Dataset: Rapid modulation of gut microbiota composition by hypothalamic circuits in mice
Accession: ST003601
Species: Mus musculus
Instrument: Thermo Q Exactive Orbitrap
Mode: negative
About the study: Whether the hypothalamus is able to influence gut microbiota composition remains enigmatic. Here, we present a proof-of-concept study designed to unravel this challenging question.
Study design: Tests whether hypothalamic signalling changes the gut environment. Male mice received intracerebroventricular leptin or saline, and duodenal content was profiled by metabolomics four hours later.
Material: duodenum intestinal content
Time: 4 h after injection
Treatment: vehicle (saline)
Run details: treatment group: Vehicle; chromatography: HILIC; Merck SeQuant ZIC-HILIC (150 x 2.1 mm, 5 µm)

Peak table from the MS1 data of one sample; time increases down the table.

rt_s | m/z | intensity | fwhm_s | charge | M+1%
1426 | 226.9097 | 1.5e5 | 81 | - | -
1426 | 113.0258 | 6.2e4 | 148 | - | -
1426 | 187.8729 | 5.5e4 | 35 | - | -
1426 | 192.0675 | 5.3e4 | 97 | - | -
1426 | 190.9504 | 5.3e4 | 77 | - | -
1426 | 248.8869 | 4.0e4 | 29 | - | -
1426 | 228.0646 | 3.7e4 | 32 | - | -
1426 | 156.0677 | 3.6e4 | 35 | - | -
1426 | 136.9111 | 3.5e4 | 35 | - | -
1426 | 137.0368 | 3.4e4 | 55 | - | -
1429 | 247.8924 | 9.2e4 | 64 | - | -
1429 | 228.9050 | 7.3e4 | 55 | - | -
1429 | 162.9836 | 4.6e4 | 42 | - | -
1429 | 217.8782 | 4.5e4 | 77 | - | -
1429 | 467.3014 | 4.1e4 | 106 | - | -
1432 | 245.8949 | 6.3e5 | 193 | - | -
1432 | 91.0276 | 4.4e5 | 58 | - | -
1432 | 192.9296 | 3.5e5 | 58 | - | -
1432 | 68.9958 | 3.0e5 | 23 | - | -
1432 | 194.9250 | 1.3e5 | 64 | - | -
1432 | 211.9144 | 1.0e5 | 87 | - | -
1432 | 220.8736 | 7.1e4 | 74 | - | -
1432 | 94.9726 | 5.9e4 | 203 | - | -
1432 | 270.9353 | 3.9e4 | 22 | - | -
1432 | 246.8951 | 3.5e4 | 26 | - | -
1436 | 91.0270 | 4.3e5 | 29 | - | -
1436 | 209.9197 | 1.0e5 | 64 | - | -
1436 | 112.0418 | 4.4e4 | 26 | - | -
1436 | 138.8614 | 3.4e4 | 45 | - | -
1436 | 169.0630 | 3.1e4 | 45 | - | -
1439 | 146.9246 | 1.3e5 | 68 | - | -
1439 | 226.0656 | 5.7e4 | 132 | - | -
1439 | 173.0941 | 4.1e4 | 26 | - | -
1439 | 147.0311 | 3.9e4 | 29 | - | -
1442 | 260.9161 | 9.4e4 | 45 | - | -
1442 | 148.9199 | 5.1e4 | 90 | - | -
1442 | 96.0100 | 4.4e4 | 39 | - | -
1442 | 343.8940 | 4.0e4 | 29 | - | -
1442 | 188.9339 | 3.6e4 | 51 | - | -
1442 | 214.9540 | 2.9e4 | 16 | - | -
1445 | 90.9812 | 4.5e5 | 97 | - | -
1445 | 91.0287 | 2.3e5 | 19 | - | -
1445 | 82.9466 | 4.7e4 | 64 | - | -
1445 | 73.9708 | 4.2e4 | 132 | - | -
1445 | 159.0675 | 3.6e4 | 29 | - | -
1445 | 262.9112 | 2.8e4 | 23 | - | -
1449 | 92.0351 | 8.6e4 | 491 | - | -
1449 | 91.9909 | 7.5e4 | 52 | - | -
1449 | 119.0363 | 7.0e4 | 35 | - | -
1449 | 213.9114 | 5.3e4 | 254 | - | -
1449 | 185.0575 | 4.4e4 | 64 | - | -
1449 | 191.8622 | 3.4e4 | 42 | - | -
1449 | 244.8966 | 2.8e4 | 32 | - | -
1455 | 164.9581 | 5.4e4 | 151 | - | -
1455 | 163.9147 | 4.1e4 | 45 | - | -
1455 | 143.0362 | 3.8e4 | 19 | - | -
1458 | 295.2280 | 4.6e4 | 135 | - | -
1462 | 75.0090 | 5.2e5 | 530 | - | -
1462 | 235.9266 | 9.1e4 | 35 | - | -
1462 | 292.8961 | 4.0e4 | 35 | - | -
1462 | 238.9319 | 3.8e4 | 19 | - | -
1465 | 91.0181 | 1.1e5 | 45 | - | -
1465 | 115.0162 | 5.2e4 | 52 | - | -
1465 | 90.9114 | 4.2e4 | 42 | - | -
1465 | 84.9913 | 3.7e4 | 23 | - | -
1465 | 159.9874 | 2.9e4 | 29 | - | -
1471 | 91.0282 | 3.9e5 | 26 | - | -
1471 | 228.9991 | 1.5e5 | 39 | - | -
1478 | 163.0260 | 7.0e5 | 13 | - | -
1478 | 209.0673 | 3.5e5 | 16 | - | -
1478 | 195.0518 | 3.5e5 | 16 | - | -
1478 | 164.0727 | 3.1e5 | 16 | - | -
1478 | 129.0571 | 2.8e5 | 877 | - | -
1478 | 102.0206 | 2.3e5 | 13 | - | -
1478 | 158.0833 | 1.5e5 | 13 | - | -
1478 | 146.0293 | 7.9e4 | 39 | - | -
1478 | 113.0258 | 6.8e4 | 19 | - | -
1478 | 187.0985 | 6.7e4 | 23 | - | -
1478 | 151.0624 | 6.0e4 | 35 | - | -
1478 | 74.0249 | 6.0e4 | 42 | - | -
1478 | 197.0675 | 6.0e4 | 93 | - | -
1478 | 325.2388 | 4.4e4 | 26 | - | -
1478 | 143.0725 | 4.0e4 | 32 | - | -
1478 | 245.9027 | 3.7e4 | 29 | - | -
1478 | 243.0097 | 3.3e4 | 32 | - | -
1478 | 147.9714 | 3.1e4 | 26 | - | -
1481 | 118.0524 | 8.0e5 | 26 | - | -
1481 | 148.0450 | 2.5e5 | 19 | - | -
1481 | 197.8529 | 2.3e5 | 74 | - | -
1481 | 161.0466 | 1.6e5 | 13 | - | -
1481 | 123.0628 | 1.1e5 | 19 | - | -
1481 | 193.0362 | 1.0e5 | 23 | - | -
1481 | 147.0311 | 9.1e4 | 16 | - | -
1481 | 159.0786 | 6.9e4 | 61 | - | -
1481 | 180.0676 | 5.8e4 | 93 | - | -
1481 | 179.0573 | 5.7e4 | 295 | - | -
1481 | 219.0151 | 5.5e4 | 32 | - | -
1481 | 96.0100 | 5.0e4 | 26 | - | -
1481 | 132.0680 | 5.0e4 | 81 | - | -
1481 | 144.0466 | 3.2e4 | 39 | - | -
1484 | 91.0271 | 4.3e5 | 16 | - | -
1484 | 170.8343 | 3.9e5 | 83 | - | -
1484 | 168.8373 | 2.5e5 | 109 | - | -
1484 | 172.8310 | 1.7e5 | 74 | - | -
1484 | 182.9823 | 1.1e5 | 29 | - | -
1484 | 199.8506 | 9.8e4 | 48 | - | -
1484 | 174.8297 | 8.4e4 | 32 | - | -
1484 | 114.9911 | 4.5e4 | 45 | - | -
1487 | 195.8560 | 1.9e5 | 87 | - | -
1487 | 182.9975 | 1.1e5 | 84 | - | -
1487 | 201.8486 | 5.5e4 | 93 | - | -
1487 | 194.0830 | 5.3e4 | 116 | - | -
1487 | 112.0417 | 4.7e4 | 48 | - | -
1487 | 304.2361 | 3.3e4 | 45 | - | -
1487 | 256.8220 | 3.2e4 | 39 | - | -
1487 | 131.0475 | 2.9e4 | 39 | - | -
1491 | 91.0286 | 3.9e5 | 32 | - | -
1491 | 68.9958 | 3.7e5 | 61 | - | -
1491 | 311.2226 | 2.9e4 | 26 | - | -
1494 | 191.8632 | 6.6e4 | 157 | - | -
1494 | 189.8708 | 4.7e4 | 26 | - | -
1494 | 162.9835 | 3.6e4 | 35 | - | -
1494 | 185.8462 | 3.1e4 | 32 | - | -
1497 | 84.9437 | 4.2e4 | 52 | - | -
1497 | 299.9310 | 3.8e4 | 19 | - | -
1497 | 343.8940 | 3.5e4 | 32 | - | -
1500 | 154.9979 | 2.8e4 | 35 | - | -
1503 | 90.9816 | 4.6e5 | 55 | - | -
1503 | 158.0582 | 1.4e5 | 145 | - | -
1503 | 210.8679 | 6.3e4 | 122 | - | -
1503 | 238.9320 | 4.3e4 | 100 | - | -
1503 | 228.9044 | 4.3e4 | 42 | - | -
1507 | 91.0281 | 4.1e5 | 26 | - | -
1507 | 157.0129 | 3.2e5 | 402 | - | -
1507 | 159.9731 | 8.9e4 | 77 | - | -
1507 | 140.0366 | 3.5e4 | 45 | - | -
1507 | 292.9865 | 2.7e4 | 64 | - | -
1513 | 209.9496 | 1.5e5 | 154 | - | -
1513 | 163.8740 | 1.1e5 | 177 | - | -
1513 | 91.9907 | 6.3e4 | 32 | - | -
1513 | 84.9912 | 3.7e4 | 48 | - | -
1513 | 61.9899 | 3.5e4 | 35 | - | -
1516 | 161.8769 | 6.7e5 | 247 | - | -
1516 | 212.8853 | 4.4e5 | 183 | - | -
1516 | 240.9024 | 1.3e5 | 96 | - | -
1516 | 213.9174 | 6.7e4 | 71 | - | -
1516 | 188.8587 | 4.3e4 | 164 | - | -
1516 | 183.0050 | 3.5e4 | 38 | - | -
1519 | 186.8984 | 4.1e5 | 186 | - | -
1519 | 188.9501 | 8.6e4 | 70 | - | -
1519 | 214.9541 | 5.7e4 | 154 | - | -
1519 | 177.0412 | 4.0e4 | 22 | - | -
1519 | 183.0562 | 3.2e4 | 45 | - | -
1523 | 265.8772 | 5.1e4 | 106 | - | -
1526 | 115.0162 | 3.9e4 | 45 | - | -
1529 | 122.8956 | 2.9e5 | 199 | - | -
1529 | 187.8691 | 6.5e4 | 42 | - | -
1529 | 124.0416 | 4.5e4 | 132 | - | -
1529 | 182.9222 | 2.7e4 | 32 | - | -
1532 | 182.9980 | 1.4e5 | 80 | - | -
1535 | 168.8881 | 2.9e5 | 183 | - | -
1535 | 166.8341 | 1.8e5 | 253 | - | -
1535 | 195.9066 | 6.4e4 | 64 | - | -
1535 | 187.0986 | 5.0e4 | 154 | - | -
1535 | 163.0412 | 4.6e4 | 54 | - | -
1535 | 228.0646 | 4.5e4 | 87 | - | -
1535 | 185.8461 | 3.5e4 | 22 | - | -
1535 | 228.9047 | 3.4e4 | 58 | - | -
1535 | 138.0321 | 3.3e4 | 16 | - | -
1539 | 185.8665 | 8.0e5 | 250 | - | -
1539 | 132.8691 | 5.4e5 | 539 | - | -
1539 | 143.8662 | 2.7e5 | 90 | - | -
1539 | 188.8956 | 1.5e5 | 132 | - | -
1539 | 224.9091 | 1.5e5 | 93 | - | -
1539 | 124.8924 | 9.6e4 | 128 | - | -
1539 | 82.9466 | 5.5e4 | 61 | - | -
1539 | 153.0317 | 5.1e4 | 71 | - | -
1539 | 266.9247 | 3.9e4 | 74 | - | -
1539 | 190.8556 | 3.3e4 | 61 | - | -
1542 | 207.9192 | 2.0e5 | 189 | - | -
1542 | 182.9807 | 1.3e5 | 58 | - | -
1542 | 187.8705 | 1.1e5 | 80 | - | -
1542 | 239.9039 | 1.0e5 | 112 | - | -
1542 | 187.8525 | 8.8e4 | 26 | - | -
1542 | 146.9732 | 7.5e4 | 129 | - | -
1542 | 91.9907 | 6.9e4 | 26 | - | -
1542 | 326.9036 | 5.5e4 | 51 | - | -
1542 | 270.9351 | 4.2e4 | 29 | - | -
1545 | 125.8741 | 5.2e4 | 71 | - | -
1548 | 299.9311 | 4.9e4 | 141 | - | -
1548 | 159.0674 | 4.1e4 | 61 | - | -
1548 | 118.0061 | 4.0e4 | 22 | - | -
1551 | 191.9295 | 4.1e4 | 29 | - | -
1555 | 229.0053 | 1.1e5 | 58 | - | -
1555 | 137.9192 | 4.3e4 | 23 | - | -
1555 | 125.0258 | 3.0e4 | 26 | - | -
1558 | 91.0180 | 9.4e4 | 45 | - | -
1558 | 182.8976 | 6.4e4 | 55 | - | -
1561 | 90.9977 | 1.8e5 | 26 | - | -
1561 | 183.0047 | 3.8e4 | 39 | - | -
1561 | 159.9875 | 2.6e4 | 26 | - | -
1564 | 68.9958 | 4.4e5 | 55 | - | -
1564 | 157.8845 | 9.6e4 | 116 | - | -
1564 | 248.8872 | 5.3e4 | 170 | - | -
1564 | 137.0468 | 4.3e4 | 22 | - | -
1564 | 172.0989 | 3.3e4 | 19 | - | -
1567 | 91.0273 | 3.9e5 | 36 | - | -
1567 | 235.9265 | 5.3e4 | 35 | - | -
1567 | 173.0576 | 3.7e4 | 35 | - | -
1571 | 126.8823 | 7.3e4 | 32 | - | -
1571 | 91.0975 | 4.6e4 | 32 | - | -
1571 | 74.0249 | 4.4e4 | 51 | - | -
1571 | 243.0625 | 4.3e4 | 48 | - | -
1571 | 162.8333 | 3.9e4 | 32 | - | -
1571 | 154.9994 | 3.6e4 | 42 | - | -
1571 | 205.8404 | 3.4e4 | 16 | - | -
1574 | 158.8478 | 3.6e5 | 282 | - | -
1574 | 187.8534 | 9.7e4 | 176 | - | -
1574 | 199.8876 | 6.3e4 | 128 | - | -
1574 | 189.8707 | 6.2e4 | 71 | - | -
1574 | 163.9300 | 5.1e4 | 96 | - | -
1574 | 130.9935 | 4.7e4 | 112 | - | -
1574 | 213.9115 | 4.7e4 | 186 | - | -
1577 | 180.9007 | 1.7e5 | 240 | - | -
1577 | 90.9861 | 7.5e4 | 71 | - | -
1577 | 313.0985 | 7.2e4 | 48 | - | -
1577 | 170.9453 | 7.1e4 | 199 | - | -
1577 | 91.0226 | 6.0e4 | 125 | - | -
1577 | 113.0564 | 4.5e4 | 80 | - | -
1580 | 257.9188 | 4.2e4 | 32 | - | -
1580 | 269.0881 | 4.0e4 | 39 | - | -
1580 | 282.9405 | 3.5e4 | 26 | - | -
1584 | 153.9011 | 4.4e4 | 103 | - | -
1584 | 164.9582 | 4.3e4 | 19 | - | -
1584 | 185.8460 | 3.0e4 | 26 | - | -
1587 | 188.8623 | 3.7e5 | 228 | - | -
1587 | 186.8649 | 1.3e5 | 103 | - | -
1587 | 187.8706 | 1.1e5 | 42 | - | -
1587 | 172.8688 | 9.5e4 | 253 | - | -
1587 | 174.8297 | 7.4e4 | 23 | - | -
1587 | 221.8428 | 6.2e4 | 205 | - | -
1587 | 145.8633 | 4.9e4 | 205 | - | -
1587 | 267.8477 | 4.5e4 | 68 | - | -
1587 | 261.8129 | 3.5e4 | 16 | - | -
1587 | 62.0012 | 2.2e4 | 29 | - | -
1590 | 215.8812 | 2.0e5 | 180 | - | -
1590 | 213.8840 | 1.6e5 | 199 | - | -
1590 | 315.8336 | 1.3e5 | 84 | - | -
1590 | 147.9642 | 1.0e5 | 74 | - | -
1590 | 146.9732 | 9.2e4 | 48 | - | -
1590 | 170.8851 | 9.1e4 | 144 | - | -
1590 | 214.8916 | 6.2e4 | 141 | - | -
1590 | 185.0938 | 5.0e4 | 42 | - | -
1590 | 128.8793 | 4.3e4 | 275 | - | -
1590 | 157.9718 | 3.8e4 | 19 | - | -
1590 | 160.8803 | 2.2e4 | 42 | - | -
1593 | 141.8691 | 4.3e5 | 231 | - | -
1593 | 90.9813 | 3.8e5 | 26 | - | -
1593 | 136.9110 | 6.5e4 | 183 | - | -
1593 | 217.8781 | 5.9e4 | 215 | - | -
1593 | 192.8563 | 5.3e4 | 141 | - | -
1593 | 182.9227 | 4.2e4 | 42 | - | -
1593 | 459.8579 | 3.7e4 | 19 | - | -
1593 | 149.9918 | 3.7e4 | 26 | - | -
1596 | 68.9958 | 5.7e5 | 39 | - | -
1596 | 187.8549 | 7.5e4 | 42 | - | -
1596 | 165.8377 | 5.9e4 | 256 | - | -
1596 | 136.8959 | 3.9e4 | 26 | - | -
1596 | 184.9029 | 2.8e4 | 22 | - | -
1596 | 160.0415 | 2.6e4 | 16 | - | -
1600 | 182.9973 | 1.8e5 | 87 | - | -
1600 | 119.0362 | 4.3e4 | 77 | - | -
1600 | 172.9423 | 4.2e4 | 71 | - | -
1600 | 183.8493 | 4.2e4 | 112 | - | -
1600 | 127.8715 | 2.9e4 | 22 | - | -
1603 | 195.0518 | 1.4e5 | 16 | - | -
1603 | 130.0885 | 1.4e5 | 16 | - | -
1603 | 317.8306 | 9.5e4 | 77 | - | -
1603 | 101.0255 | 5.3e4 | 86 | - | -
1603 | 237.8615 | 3.9e4 | 22 | - | -
1603 | 144.0466 | 3.1e4 | 169 | - | -
1609 | 91.9909 | 6.5e4 | 122 | - | -
1609 | 148.9812 | 3.7e4 | 77 | - | -
1609 | 147.9713 | 3.6e4 | 80 | - | -
1616 | 363.8349 | 5.6e4 | 122 | - | -
1616 | 266.9248 | 5.1e4 | 115 | - | -
1616 | 90.9113 | 4.0e4 | 45 | - | -
1616 | 304.2362 | 3.1e4 | 74 | - | -
1619 | 235.9539 | 3.9e5 | 192 | - | -
1619 | 91.0281 | 3.9e5 | 32 | - | -
1619 | 374.8800 | 1.1e5 | 35 | - | -
1619 | 240.9111 | 9.4e4 | 32 | - | -
1619 | 183.0004 | 8.8e4 | 16 | - | -
1619 | 183.0051 | 8.6e4 | 26 | - | -
1619 | 148.0450 | 6.3e4 | 32 | - | -
1619 | 236.9536 | 4.8e4 | 141 | - | -
1619 | 68.9941 | 4.2e4 | 29 | - | -
1619 | 269.0879 | 3.2e4 | 16 | - | -
1619 | 125.8740 | 3.2e4 | 29 | - | -
1622 | 68.9958 | 6.6e5 | 26 | - | -
1622 | 182.9825 | 2.6e5 | 141 | - | -
1622 | 146.9841 | 1.3e5 | 80 | - | -
1622 | 390.8540 | 5.4e4 | 163 | - | -
1622 | 132.0679 | 4.7e4 | 253 | - | -
1622 | 160.8801 | 2.6e4 | 26 | - | -
1622 | 201.8026 | 2.4e4 | 26 | - | -
1625 | 172.9587 | 1.0e5 | 96 | - | -
1625 | 289.0677 | 5.1e4 | 102 | - | -
1625 | 127.0526 | 4.1e4 | 42 | - | -
1625 | 229.0873 | 2.3e4 | 29 | - | -
1629 | 182.9976 | 2.0e5 | 83 | - | -
1629 | 170.8718 | 1.7e5 | 186 | - | -
1629 | 92.0107 | 8.0e4 | 35 | - | -
1629 | 187.8708 | 8.0e4 | 74 | - | -
1629 | 453.2859 | 5.5e4 | 166 | - | -
1629 | 229.9375 | 5.3e4 | 202 | - | -
1629 | 272.9118 | 4.3e4 | 64 | - | -
1629 | 191.8632 | 4.2e4 | 19 | - | -
1629 | 255.9218 | 4.1e4 | 71 | - | -
1629 | 265.8771 | 4.0e4 | 19 | - | -
1629 | 162.0572 | 3.5e4 | 19 | - | -
1629 | 193.8801 | 3.2e4 | 32 | - | -
1629 | 134.0507 | 3.1e4 | 23 | - | -
1632 | 143.8662 | 2.4e5 | 147 | - | -
1632 | 197.8905 | 1.9e5 | 196 | - | -
1632 | 218.8767 | 1.7e5 | 179 | - | -
1632 | 181.9482 | 8.6e4 | 106 | - | -
1632 | 322.8388 | 6.8e4 | 45 | - | -
1632 | 220.9273 | 5.1e4 | 125 | - | -
1632 | 160.9166 | 4.6e4 | 90 | - | -
1632 | 173.0576 | 4.6e4 | 16 | - | -
1632 | 92.0351 | 4.2e4 | 19 | - | -
1632 | 139.8740 | 4.0e4 | 96 | - | -
1632 | 91.0974 | 3.6e4 | 32 | - | -
1635 | 90.9805 | 1.8e5 | 22 | - | -
1635 | 401.8989 | 1.1e5 | 70 | - | -
1635 | 291.8991 | 8.5e4 | 99 | - | -
1635 | 265.8506 | 8.1e4 | 48 | - | -
1635 | 117.0571 | 3.9e4 | 51 | - | -
1635 | 336.8159 | 3.8e4 | 90 | - | -
1635 | 265.9505 | 3.4e4 | 19 | - | -
1635 | 226.9967 | 2.9e4 | 16 | - | -
1638 | 316.9213 | 3.0e5 | 186 | - | -
1638 | 182.9809 | 1.9e5 | 80 | - | -
1638 | 228.9825 | 1.3e5 | 26 | - | -
1638 | 145.9509 | 8.7e4 | 70 | - | -
1638 | 183.0046 | 7.0e4 | 32 | - | -
1638 | 187.8735 | 6.7e4 | 64 | - | -
1638 | 187.9352 | 5.6e4 | 64 | - | -
1638 | 237.9504 | 5.1e4 | 58 | - | -
1638 | 365.8323 | 4.3e4 | 54 | - | -
1638 | 262.9373 | 3.8e4 | 147 | - | -
1638 | 325.2386 | 2.9e4 | 26 | - | -
1641 | 220.9627 | 5.6e4 | 109 | - | -
1641 | 174.0418 | 3.2e4 | 22 | - | -
1645 | 90.9809 | 3.5e5 | 38 | - | -
1645 | 146.9611 | 8.6e4 | 42 | - | -
1645 | 183.0574 | 3.5e4 | 35 | - | -
1645 | 400.2788 | 2.8e4 | 61 | - | -
1648 | 133.0155 | 8.2e5 | 71 | - | -
1648 | 91.0195 | 6.4e4 | 26 | - | -
1648 | 267.8476 | 5.0e4 | 26 | - | -
1648 | 214.9542 | 3.7e4 | 42 | - | -
1648 | 186.8925 | 3.1e4 | 19 | - | -
1648 | 115.0162 | 2.6e4 | 13 | - | -
1651 | 68.9958 | 6.8e5 | 16 | - | -
1651 | 289.9020 | 2.2e5 | 157 | - | -
1651 | 157.9773 | 2.1e5 | 195 | - | -
1651 | 142.9829 | 6.5e4 | 244 | - | -
1651 | 316.9104 | 5.9e4 | 147 | - | -
1651 | 156.0676 | 3.3e4 | 32 | - | -
1651 | 162.0571 | 3.1e4 | 29 | - | -
1651 | 192.8564 | 3.1e4 | 48 | - | -
1651 | 269.0879 | 2.8e4 | 35 | - | -
1654 | 224.8275 | 8.0e4 | 38 | - | -
1654 | 205.8403 | 5.1e4 | 176 | - | -
1654 | 261.8130 | 4.4e4 | 58 | - | -
1654 | 138.8614 | 4.1e4 | 180 | - | -
1654 | 115.0413 | 3.8e4 | 22 | - | -
1654 | 125.8743 | 3.3e4 | 77 | - | -
1654 | 157.8731 | 2.4e4 | 51 | - | -
1657 | 90.9931 | 9.2e4 | 38 | - | -
1657 | 192.0344 | 3.0e4 | 22 | - | -
1657 | 172.8310 | 2.9e4 | 22 | - | -
1660 | 135.0519 | 3.5e4 | 29 | - | -
1660 | 327.0950 | 3.5e4 | 51 | - | -
1664 | 91.0277 | 2.8e5 | 42 | - | -
1664 | 112.9909 | 7.4e4 | 26 | - | -
1664 | 278.8571 | 6.6e4 | 115 | - | -
1664 | 154.9294 | 5.1e4 | 128 | - | -
1667 | 146.9732 | 8.9e4 | 125 | - | -
1667 | 132.0314 | 7.3e4 | 215 | - | -
1670 | 222.8304 | 7.5e4 | 93 | - | -
1670 | 139.0161 | 3.2e4 | 29 | - | -
1670 | 188.9337 | 2.5e4 | 35 | - | -
1673 | 161.8436 | 2.0e5 | 253 | - | -
1673 | 347.8611 | 7.5e4 | 160 | - | -
1673 | 113.0258 | 4.8e4 | 38 | - | -
1673 | 338.8130 | 4.5e4 | 29 | - | -
1673 | 147.9714 | 4.0e4 | 48 | - | -
